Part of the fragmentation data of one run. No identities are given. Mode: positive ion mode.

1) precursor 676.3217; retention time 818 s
222.960 0.08
225.062 0.03
266.978 0.06
268.978 0.04
281.101 0.14
283.190 0.04
285.020 0.18
297.221 0.05
299.005 0.15
339.328 0.04
341.008 0.14
345.004 0.04
355.124 1.00
355.752 0.06
356.159 0.04
359.080 0.21
363.237 0.08
371.048 0.83
428.996 0.30
429.375 0.03
445.111 0.32
676.328 0.10

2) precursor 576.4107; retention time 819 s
81.043 0.10
87.031 0.16
89.013 0.62
109.034 0.12
133.054 0.91
138.919 0.10
149.056 0.09
165.136 0.27
166.055 0.11
177.205 0.26
193.040 0.12
195.004 0.22
233.074 0.21
255.081 0.19
277.206 0.95
321.234 0.17
333.881 0.09
496.474 0.16
531.489 0.14
531.836 0.09
559.371 1.00
560.200 0.16

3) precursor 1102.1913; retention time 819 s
148.977 0.35
221.120 0.28
239.236 0.26
280.954 0.14
358.882 0.13
415.055 0.22
418.977 0.13
460.903 0.47
534.949 0.76
669.000 0.83
715.030 0.27
728.937 0.46
756.981 0.20
788.925 0.15
802.946 1.00
803.879 0.15
817.082 0.42
891.052 0.56
905.122 0.24
979.073 0.44
979.939 0.15
1067.147 0.12

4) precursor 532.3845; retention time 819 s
89.051 0.21
105.018 0.03
120.998 0.04
133.063 0.28
142.886 0.04
151.021 0.07
165.010 0.07
177.177 0.07
191.084 0.03
209.052 0.06
221.042 0.03
265.179 0.04
275.228 0.04
277.232 0.18
294.996 0.04
303.028 0.04
328.977 0.06
341.172 0.04
359.149 0.05
403.232 0.45
461.723 0.05
515.372 1.00

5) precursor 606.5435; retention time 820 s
89.076 0.04
120.990 0.05
158.076 0.04
175.148 0.07
177.126 0.04
239.100 0.05
286.780 0.03
345.052 0.03
430.784 0.06
501.279 0.03
571.112 0.06
573.408 0.04
606.549 1.00

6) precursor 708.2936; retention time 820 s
223.003 0.11
225.099 0.03
280.934 0.04
284.986 0.07
299.186 0.07
341.137 0.03
355.059 0.65
359.159 0.08
371.036 0.28
429.096 0.22
445.080 0.20
446.283 0.03
495.174 0.18
495.514 0.05
497.215 0.02
551.370 0.45
552.321 0.03
607.426 0.40
608.211 0.02
662.839 0.07
663.548 1.00
664.488 0.09

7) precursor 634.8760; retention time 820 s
90.990 0.08
130.996 0.05
158.917 0.22
177.194 0.04
226.979 1.00
239.060 0.03
294.876 0.13
298.701 0.04
305.110 0.03
319.198 0.04
337.219 0.02
355.050 0.04
356.200 0.03
362.319 0.02
362.878 0.26
430.315 0.03
430.864 0.23
483.362 0.04
498.784 0.03
574.281 0.04
589.271 0.02
590.470 0.02

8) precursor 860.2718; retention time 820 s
91.124 0.07
223.103 0.24
227.131 0.09
233.079 0.09
280.970 0.19
281.279 0.08
284.937 0.11
285.252 0.08
296.921 0.17
298.865 0.21
299.285 0.07
340.914 0.24
355.076 1.00
355.711 0.09
358.959 0.44
359.338 0.07
371.017 0.30
371.359 0.14
429.031 0.49
445.184 0.31
791.480 0.07
792.638 0.23

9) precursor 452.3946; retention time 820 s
88.983 0.47
104.928 0.21
133.127 0.42
134.967 0.07
151.136 0.08
177.023 0.15
226.893 0.09
238.990 1.00
256.885 0.07
257.195 0.12
275.156 0.10
301.268 0.09
317.249 0.29
375.008 0.07
418.123 0.12
435.337 0.28

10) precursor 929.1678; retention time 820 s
225.103 0.49
226.820 0.23
249.157 1.00
263.109 0.31
285.063 0.41
316.725 0.36
341.899 0.57
355.012 0.82
359.087 0.30
371.051 0.56
372.081 0.57
383.318 0.55
435.063 0.74
453.112 0.52
521.146 0.34
544.900 0.26
556.758 0.33
573.609 0.38
599.640 0.53
605.534 0.36
664.688 0.28
808.469 0.58

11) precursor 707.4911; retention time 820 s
120.117 0.05
258.803 0.05
325.039 0.06
359.088 0.04
430.737 0.09
439.462 0.06
495.339 0.09
551.083 0.04
551.561 0.21
552.297 0.14
581.991 0.10
607.247 0.46
607.656 0.10
661.552 0.07
663.228 0.03
663.553 1.00
663.957 0.10
664.376 0.09
664.853 0.06

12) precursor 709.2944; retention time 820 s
223.250 0.07
286.015 0.10
340.159 0.10
354.963 0.28
356.110 0.38
370.961 0.17
372.110 0.13
428.858 0.10
430.071 0.17
436.729 0.09
446.005 0.08
496.307 0.13
551.256 0.24
552.095 0.09
552.430 0.42
553.414 0.07
607.502 0.21
608.455 0.44
641.408 0.12
663.496 0.20
664.508 1.00
665.481 0.13

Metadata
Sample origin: Komagataella phaffii
MS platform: Orbitrap ID-X
Study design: Lipidomics of the yeast Komagataella phaffii by reverse-phase LC-MS/MS and MSn on an Orbitrap ID-X. The data set serves lipid annotation using MS3 fragmentation; no experimental groups are compared.
Preparation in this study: Reverse phase Acquity HSS T3 column (2.1x150 mm, 1.8 um), ACN/water and IPA/ACN with ammonium formate and formic acid, 23 min gradient; Orbitrap ID-X, positive mode, MSn with ion trap MS3.
This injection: material: yeast cells; method: reverse phase, positive mode, MSn (MS3) on Orbitrap ID-X
Title: Komagataella phaffii lipids RP IDX
Accession: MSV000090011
